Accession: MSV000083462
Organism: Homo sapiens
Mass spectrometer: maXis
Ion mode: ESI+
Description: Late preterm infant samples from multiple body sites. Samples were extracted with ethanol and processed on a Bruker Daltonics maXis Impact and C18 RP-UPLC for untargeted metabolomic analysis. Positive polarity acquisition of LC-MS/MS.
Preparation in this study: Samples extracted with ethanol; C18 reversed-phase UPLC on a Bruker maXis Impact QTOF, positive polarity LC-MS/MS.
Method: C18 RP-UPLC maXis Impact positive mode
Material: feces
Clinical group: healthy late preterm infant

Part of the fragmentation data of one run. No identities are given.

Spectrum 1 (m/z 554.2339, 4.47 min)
ABUNDANT (over 30%) | 554.232
LESS ABUNDANT (5 to 30%) | 551.305, 536.218, 552.309, 261.104, 184.072, 337.092
LOW ABUNDANCE (up to 5%) | 251.122, 219.053, 125.094, 181.045, 227.132, 435.230, 143.103, 317.158, 551.221, 294.130, 535.307

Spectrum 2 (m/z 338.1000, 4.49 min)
ABUNDANT (over 30%) | 338.099, 167.065, 215.016, 105.030, 336.183, 149.056, 137.058, 165.083
LESS ABUNDANT (5 to 30%) | 133.097, 124.989, 153.088, 121.063, 107.082, 247.081, 95.047, 135.078, 125.057, 151.071, 335.177

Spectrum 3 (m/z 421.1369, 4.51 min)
ABUNDANT (over 30%) | 421.137
LESS ABUNDANT (5 to 30%) | 419.229, 180.985, 215.016
LOW ABUNDANCE (up to 5%) | 162.973, 204.038, 109.063, 95.084, 152.991, 105.031, 295.076, 123.040, 229.136, 124.083, 149.056, 258.091, 151.110, 163.068, 145.100, 125.092, 123.079, 109.097

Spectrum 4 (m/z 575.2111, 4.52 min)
ABUNDANT (over 30%) | 337.096, 261.103
LESS ABUNDANT (5 to 30%) | 338.098, 262.106

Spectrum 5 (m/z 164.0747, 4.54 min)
ABUNDANT (over 30%) | 105.032, 95.047
LESS ABUNDANT (5 to 30%) | 77.038, 106.035

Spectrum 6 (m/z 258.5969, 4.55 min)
ABUNDANT (over 30%) | 105.031, 215.017, 163.071
LESS ABUNDANT (5 to 30%) | 197.008, 178.998, 106.035, 160.987, 95.047, 164.075
LOW ABUNDANCE (up to 5%) | 211.023

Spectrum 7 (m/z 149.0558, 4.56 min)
ABUNDANT (over 30%) | 105.033, 95.047
LESS ABUNDANT (5 to 30%) | 77.038, 149.056, 106.036

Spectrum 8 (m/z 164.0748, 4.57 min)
ABUNDANT (over 30%) | 105.033, 95.047
LESS ABUNDANT (5 to 30%) | 77.037, 106.037

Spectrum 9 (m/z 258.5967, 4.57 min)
ABUNDANT (over 30%) | 105.031, 215.017, 163.071
LESS ABUNDANT (5 to 30%) | 197.007, 178.996, 106.034, 160.987, 164.073, 216.022
LOW ABUNDANCE (up to 5%) | 77.038, 198.012

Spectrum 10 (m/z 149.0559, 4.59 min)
ABUNDANT (over 30%) | 105.032
LESS ABUNDANT (5 to 30%) | 95.047, 77.038, 149.056, 106.037

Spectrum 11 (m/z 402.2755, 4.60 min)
ABUNDANT (over 30%) | 402.275, 155.139, 163.144
LESS ABUNDANT (5 to 30%) | 137.129, 95.083, 181.154, 121.097, 107.083, 81.069, 144.099, 93.068, 199.163, 325.192, 85.026
LOW ABUNDANCE (up to 5%) | 241.177, 215.014, 105.032, 197.006, 135.113, 164.144, 96.086, 145.046

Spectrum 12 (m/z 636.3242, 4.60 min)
ABUNDANT (over 30%) | 342.172, 183.087
LESS ABUNDANT (5 to 30%) | 144.077, 156.077, 343.178, 136.072, 399.064, 261.099, 330.173, 316.156, 636.326, 184.091, 295.156, 417.072, 313.147, 171.088, 199.103, 397.674, 137.075, 213.118
LOW ABUNDANCE (up to 5%) | 145.077, 323.072

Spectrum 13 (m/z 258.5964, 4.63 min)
ABUNDANT (over 30%) | 105.031, 215.017, 197.007, 163.071, 178.998
LESS ABUNDANT (5 to 30%) | 160.987, 106.034, 233.027, 216.019, 191.055, 164.074
LOW ABUNDANCE (up to 5%) | 198.009, 130.998

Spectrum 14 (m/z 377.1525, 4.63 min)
ABUNDANT (over 30%) | 258.095, 215.017, 295.077, 197.008, 105.031, 313.087
LESS ABUNDANT (5 to 30%) | 178.997, 197.078, 209.062, 191.054, 206.082, 163.070, 160.987, 277.069, 145.066, 259.098, 216.019, 233.026, 296.081, 314.093
LOW ABUNDANCE (up to 5%) | 207.049, 255.047

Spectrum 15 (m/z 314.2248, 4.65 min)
ABUNDANT (over 30%) | 85.027, 149.056
LESS ABUNDANT (5 to 30%) | 105.031, 314.224, 144.098, 255.152, 150.059, 135.113
LOW ABUNDANCE (up to 5%) | 86.030, 153.123

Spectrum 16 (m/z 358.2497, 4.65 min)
ABUNDANT (over 30%) | 358.248, 95.083, 163.071, 137.129, 105.031, 155.139, 81.068, 85.027
LESS ABUNDANT (5 to 30%) | 144.099, 145.046, 156.144, 215.018, 67.054, 299.180, 138.132, 161.127, 197.008, 91.054
LOW ABUNDANCE (up to 5%) | 121.026, 149.056, 106.035, 135.076

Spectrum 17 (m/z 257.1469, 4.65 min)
ABUNDANT (over 30%) | 105.031, 163.071, 215.017
LESS ABUNDANT (5 to 30%) | 85.027, 197.007, 162.109, 178.997, 106.035, 105.067, 164.076, 91.053, 144.098
LOW ABUNDANCE (up to 5%) | 160.988

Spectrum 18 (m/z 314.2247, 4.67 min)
ABUNDANT (over 30%) | 149.056, 85.027, 105.031
LESS ABUNDANT (5 to 30%) | 314.225, 144.098, 150.060, 255.152, 135.114

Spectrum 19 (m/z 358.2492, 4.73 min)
ABUNDANT (over 30%) | 358.250, 95.083, 137.129, 105.031, 163.072, 155.140, 81.069
LESS ABUNDANT (5 to 30%) | 144.098, 85.027, 164.075, 299.179, 67.052, 138.132, 96.087, 149.091, 93.068, 156.144, 121.024, 85.064
LOW ABUNDANCE (up to 5%) | 161.131, 247.079, 135.112

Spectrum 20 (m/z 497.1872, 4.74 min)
ABUNDANT (over 30%) | 261.104, 497.187, 437.169
LESS ABUNDANT (5 to 30%) | 377.148, 175.107, 317.129, 117.067, 438.172, 259.086, 262.105, 133.098, 349.131, 157.097, 95.047, 131.083, 267.049, 478.182
LOW ABUNDANCE (up to 5%) | 331.120, 125.092, 257.108, 495.248, 439.171

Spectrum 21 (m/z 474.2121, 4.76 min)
ABUNDANT (over 30%) | 281.142, 194.112, 291.126
LESS ABUNDANT (5 to 30%) | 282.145, 168.061, 261.105, 125.043, 253.147, 225.080, 292.130, 309.138, 195.116, 235.136, 124.036, 175.107, 235.067, 179.077, 138.052
LOW ABUNDANCE (up to 5%) | 126.051, 149.056, 308.151, 168.098

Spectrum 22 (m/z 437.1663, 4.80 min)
ABUNDANT (over 30%) | 435.151, 235.126
LESS ABUNDANT (5 to 30%) | 377.148, 435.261, 175.107, 435.223, 246.135, 437.165, 228.124, 317.128, 125.093, 126.095, 227.124, 245.131, 133.098, 236.132, 190.109, 171.097, 189.107, 97.099, 131.082
LOW ABUNDANCE (up to 5%) | 378.153

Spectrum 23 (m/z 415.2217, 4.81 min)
ABUNDANT (over 30%) | 125.093, 97.099, 415.220, 189.108, 171.097
LESS ABUNDANT (5 to 30%) | 227.123, 107.082, 83.084, 131.082, 153.087, 149.056, 133.097, 126.096, 119.083, 397.209, 291.101, 81.068, 93.067, 273.091, 105.032, 109.099, 79.052

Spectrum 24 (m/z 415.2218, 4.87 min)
ABUNDANT (over 30%) | 125.093, 227.122, 97.099, 171.097, 189.108
LESS ABUNDANT (5 to 30%) | 415.219, 107.083, 126.097, 83.084, 135.078, 153.088, 133.097, 143.103, 397.210, 235.128, 93.065, 147.111, 121.097, 245.134, 175.107, 111.077, 131.082

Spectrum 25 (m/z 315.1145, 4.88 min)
ABUNDANT (over 30%) | 149.056, 105.031
LESS ABUNDANT (5 to 30%) | 209.054, 150.059

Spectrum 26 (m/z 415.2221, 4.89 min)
ABUNDANT (over 30%) | 125.093, 227.122, 97.098, 189.107, 171.097
LESS ABUNDANT (5 to 30%) | 415.219, 107.084, 83.083, 133.096, 135.078, 123.077, 175.107, 153.088, 109.097, 121.098, 157.097, 159.113, 235.126, 149.056, 95.084, 111.078, 126.097

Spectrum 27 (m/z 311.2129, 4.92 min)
ABUNDANT (over 30%) | 149.055, 105.030
LESS ABUNDANT (5 to 30%) | 293.204, 93.068, 95.083, 149.094, 121.097, 151.109, 165.123, 81.066, 105.067, 125.092, 123.112, 133.097, 123.077, 193.116, 135.077, 107.082, 275.187, 97.097, 155.100, 109.060

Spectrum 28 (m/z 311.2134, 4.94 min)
ABUNDANT (over 30%) | 149.056, 105.031
LESS ABUNDANT (5 to 30%) | 293.204, 95.047, 91.053, 105.067, 125.094, 95.083, 275.194, 119.082, 135.114, 161.088, 131.082, 107.083, 107.046, 145.098, 189.108, 149.093, 133.097, 97.063, 123.112, 93.067

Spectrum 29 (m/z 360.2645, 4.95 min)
ABUNDANT (over 30%) | 85.027, 163.071, 360.265, 105.031
LESS ABUNDANT (5 to 30%) | 144.098, 145.045, 106.035, 83.085, 283.184, 164.075, 153.086, 163.143
LOW ABUNDANCE (up to 5%) | 149.058, 121.099, 137.092

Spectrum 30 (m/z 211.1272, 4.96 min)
ABUNDANT (over 30%) | 105.031, 149.056
LESS ABUNDANT (5 to 30%) | 95.045, 77.038, 106.037

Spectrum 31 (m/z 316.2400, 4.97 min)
ABUNDANT (over 30%) | 85.027
LESS ABUNDANT (5 to 30%) | 149.056, 316.240, 144.098, 257.168, 105.031, 155.139

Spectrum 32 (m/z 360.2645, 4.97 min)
ABUNDANT (over 30%) | 85.027, 163.071, 360.265, 105.031
LESS ABUNDANT (5 to 30%) | 144.098, 283.184, 145.043, 164.075, 83.083, 103.037, 109.098, 149.055, 179.067, 181.154, 106.034, 163.146, 147.076, 135.041
LOW ABUNDANCE (up to 5%) | 159.113, 95.084, 133.100, 121.098

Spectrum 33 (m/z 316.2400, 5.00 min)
ABUNDANT (over 30%) | 85.027, 149.056
LESS ABUNDANT (5 to 30%) | 105.031, 316.240, 144.098, 257.168, 150.059, 155.140
LOW ABUNDANCE (up to 5%) | 86.030

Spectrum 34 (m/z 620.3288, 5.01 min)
ABUNDANT (over 30%) | 342.172, 539.992, 183.087, 477.975, 144.077, 558.003
LESS ABUNDANT (5 to 30%) | 343.175, 156.077, 475.982, 455.975, 316.158, 415.962, 120.076, 413.964, 541.001, 393.960, 184.087, 331.946, 330.174, 351.949, 279.160, 620.329

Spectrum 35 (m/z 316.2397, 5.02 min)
ABUNDANT (over 30%) | 149.056, 105.031
LESS ABUNDANT (5 to 30%) | 85.027, 150.059

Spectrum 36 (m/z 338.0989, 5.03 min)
ABUNDANT (over 30%) | 149.056, 110.068, 338.096, 156.074, 105.031, 215.016
LESS ABUNDANT (5 to 30%) | 85.028, 247.080, 137.090, 318.232, 107.083, 137.058, 181.058, 336.249, 211.119, 119.081, 85.062, 111.075

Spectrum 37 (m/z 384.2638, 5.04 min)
ABUNDANT (over 30%) | 384.265, 85.026
LESS ABUNDANT (5 to 30%) | 144.098, 163.143, 145.045, 121.099, 93.069, 107.084, 187.144, 81.068
LOW ABUNDANCE (up to 5%) | 95.084, 79.051, 149.092, 145.099, 133.099, 86.030, 177.159, 147.114, 181.154, 135.112, 173.130, 135.078

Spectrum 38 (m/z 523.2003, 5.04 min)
ABUNDANT (over 30%) | 521.330, 523.202, 463.180, 403.161
LESS ABUNDANT (5 to 30%) | 464.183, 201.120, 117.066, 343.142, 283.129, 143.081, 404.168, 520.278, 263.071, 520.316, 183.110, 149.057, 159.111, 157.096, 97.062, 245.064, 95.047, 261.102

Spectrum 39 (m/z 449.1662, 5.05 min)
ABUNDANT (over 30%) | 449.166
LESS ABUNDANT (5 to 30%) | 333.085, 139.108
LOW ABUNDANCE (up to 5%) | 334.088, 125.091, 447.221, 259.146, 245.132, 447.263, 241.136, 203.122, 233.072, 97.099, 227.119, 121.096, 189.107, 171.098, 307.146, 149.058, 290.202, 105.067, 165.086

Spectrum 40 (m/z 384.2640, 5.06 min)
ABUNDANT (over 30%) | 384.264, 85.027
LESS ABUNDANT (5 to 30%) | 144.099, 163.144, 145.047, 93.068, 121.098, 95.084, 145.098, 107.083, 187.142, 105.031
LOW ABUNDANCE (up to 5%) | 177.158, 291.197, 123.114, 135.069, 149.057, 233.113, 123.076, 86.030

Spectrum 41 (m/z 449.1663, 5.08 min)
ABUNDANT (over 30%) | 449.166
LESS ABUNDANT (5 to 30%) | 133.061, 333.086, 429.288, 229.063, 447.271, 447.228, 121.062, 149.057
LOW ABUNDANCE (up to 5%) | 334.087, 105.068, 245.131, 147.113, 125.091, 308.174, 446.237, 151.108, 107.085, 159.111, 259.147, 254.198, 164.104

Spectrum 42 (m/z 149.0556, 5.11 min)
ABUNDANT (over 30%) | 105.032, 95.047
LESS ABUNDANT (5 to 30%) | 77.036, 149.055, 106.035

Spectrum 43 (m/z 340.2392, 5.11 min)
ABUNDANT (over 30%) | 85.027, 163.070, 105.031, 340.237
LESS ABUNDANT (5 to 30%) | 149.055, 338.096, 144.098, 95.084, 215.020, 121.025, 84.078, 179.104, 107.085, 338.255, 86.029, 135.112, 109.063, 117.068, 197.008, 119.085, 143.082, 178.997

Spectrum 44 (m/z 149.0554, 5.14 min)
ABUNDANT (over 30%) | 105.033
LESS ABUNDANT (5 to 30%) | 95.046, 77.036, 149.054, 106.037

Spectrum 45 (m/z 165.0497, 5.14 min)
ABUNDANT (over 30%) | 121.027
LESS ABUNDANT (5 to 30%) | 105.032, 165.051, 122.031, 111.041, 106.034
LOW ABUNDANCE (up to 5%) | 95.048

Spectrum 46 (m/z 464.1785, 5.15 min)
ABUNDANT (over 30%) | 149.055
LESS ABUNDANT (5 to 30%) | 149.019, 105.031, 150.059
LOW ABUNDANCE (up to 5%) | 193.080

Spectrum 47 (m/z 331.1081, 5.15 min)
ABUNDANT (over 30%) | 149.055, 121.025, 165.050
LESS ABUNDANT (5 to 30%) | 105.031, 150.058, 166.053
LOW ABUNDANCE (up to 5%) | 122.028

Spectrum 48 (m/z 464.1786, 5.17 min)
ABUNDANT (over 30%) | 149.055
LESS ABUNDANT (5 to 30%) | 149.020, 105.030, 150.059, 461.232, 461.208, 461.270, 193.083, 119.084
LOW ABUNDANCE (up to 5%) | 145.096, 173.131, 193.043, 89.059, 263.092

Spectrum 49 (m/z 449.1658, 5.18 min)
ABUNDANT (over 30%) | 449.165, 149.056, 447.261
LESS ABUNDANT (5 to 30%) | 229.061, 327.132, 105.029, 261.141, 149.018, 212.197, 215.016, 111.078, 121.026, 328.135, 191.100, 247.081, 95.086, 131.082, 149.094, 230.061, 193.113, 150.058
LOW ABUNDANCE (up to 5%) | 161.089

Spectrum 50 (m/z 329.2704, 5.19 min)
ABUNDANT (over 30%) | 149.055, 84.079
LESS ABUNDANT (5 to 30%) | 130.082, 105.030, 147.108, 165.049, 121.026, 95.082
LOW ABUNDANCE (up to 5%) | 85.027

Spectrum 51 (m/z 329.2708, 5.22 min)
ABUNDANT (over 30%) | 149.055, 165.050
LESS ABUNDANT (5 to 30%) | 105.030, 121.025, 84.079
LOW ABUNDANCE (up to 5%) | 150.058, 231.012

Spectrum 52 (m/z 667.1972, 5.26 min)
ABUNDANT (over 30%) | 337.096, 353.089, 609.234
LESS ABUNDANT (5 to 30%) | 227.136, 549.213, 338.099, 354.094, 335.208, 610.237, 169.096, 287.156, 489.196, 429.173, 550.221, 335.172
LOW ABUNDANCE (up to 5%) | 245.145, 95.046

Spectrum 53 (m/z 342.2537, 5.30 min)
ABUNDANT (over 30%) | 85.027, 163.071, 105.031, 342.255
LESS ABUNDANT (5 to 30%) | 283.182, 144.097, 163.143
LOW ABUNDANCE (up to 5%) | 111.076, 164.073, 181.153

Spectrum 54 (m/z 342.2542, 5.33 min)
ABUNDANT (over 30%) | 85.026, 105.030, 163.071, 342.254
LESS ABUNDANT (5 to 30%) | 283.180, 144.098, 181.153, 164.073, 97.064, 163.144, 121.096, 86.030
LOW ABUNDANCE (up to 5%) | 95.083, 119.084, 81.067

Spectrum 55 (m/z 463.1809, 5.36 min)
ABUNDANT (over 30%) | 463.181
LESS ABUNDANT (5 to 30%) | 347.100, 233.072
LOW ABUNDANCE (up to 5%) | 461.276, 348.107, 461.237, 149.054, 215.019, 234.076, 125.091, 341.148, 177.085, 105.030, 93.068, 149.094, 285.054, 460.259, 305.163, 152.111, 389.212, 107.080, 145.097

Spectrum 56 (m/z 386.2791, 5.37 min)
ABUNDANT (over 30%) | 386.279, 85.026
LESS ABUNDANT (5 to 30%) | 229.101, 144.098, 95.084, 145.046, 109.097, 189.160, 230.107, 165.159, 231.118, 133.099, 207.168
LOW ABUNDANCE (up to 5%) | 123.115, 309.196, 183.170, 83.085, 86.030

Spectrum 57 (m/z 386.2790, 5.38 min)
ABUNDANT (over 30%) | 85.027, 386.280
LESS ABUNDANT (5 to 30%) | 144.099, 229.103, 95.083, 231.119, 109.099, 145.044, 165.159, 81.067, 189.160, 230.105, 86.030, 215.016, 123.115, 207.172, 125.093, 83.085, 103.034
LOW ABUNDANCE (up to 5%) | 105.031, 151.107

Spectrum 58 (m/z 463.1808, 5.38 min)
ABUNDANT (over 30%) | 463.180
LESS ABUNDANT (5 to 30%) | 347.100, 243.076, 461.272
LOW ABUNDANCE (up to 5%) | 233.070, 348.102, 149.055, 125.091, 227.121, 135.111, 341.147, 244.079, 443.260, 245.130, 425.240, 129.047, 133.099, 251.115, 159.111, 389.214, 263.077, 255.151

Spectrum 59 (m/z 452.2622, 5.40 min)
ABUNDANT (over 30%) | 194.112
LESS ABUNDANT (5 to 30%) | 307.191, 449.240, 452.256, 239.130, 450.244, 149.055, 308.194, 195.116, 279.201, 133.097, 159.114, 135.113, 161.131, 105.067
LOW ABUNDANCE (up to 5%) | 215.021, 119.081, 215.169, 153.088, 125.096, 171.095, 107.083

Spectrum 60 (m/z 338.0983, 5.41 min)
ABUNDANT (over 30%) | 336.213, 338.100, 335.212, 85.026
LESS ABUNDANT (5 to 30%) | 215.016, 202.099, 105.030, 149.059, 163.106

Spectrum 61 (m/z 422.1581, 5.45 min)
ABUNDANT (over 30%) | 263.074, 281.083, 419.232
LESS ABUNDANT (5 to 30%) | 419.262, 309.078, 180.985, 264.074, 419.196, 420.235, 149.054, 422.160, 152.990, 420.273, 105.030, 282.084, 159.114, 235.120, 153.090, 147.115, 125.094, 291.075, 420.203

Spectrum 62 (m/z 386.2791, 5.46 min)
ABUNDANT (over 30%) | 386.279, 95.083, 109.098, 183.169
LESS ABUNDANT (5 to 30%) | 165.158, 144.098, 123.113, 81.068, 83.084, 97.099, 85.027, 110.101, 67.054
LOW ABUNDANCE (up to 5%) | 96.087, 184.174, 145.045, 327.205, 166.161

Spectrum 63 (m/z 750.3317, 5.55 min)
ABUNDANT (over 30%) | 253.151, 695.269, 313.170, 635.249, 195.110, 373.188
LESS ABUNDANT (5 to 30%) | 515.211, 575.231, 433.212, 254.154, 314.176, 211.140, 493.233, 183.111, 696.277, 95.047, 169.096, 235.140, 199.107, 271.159, 613.269, 117.066
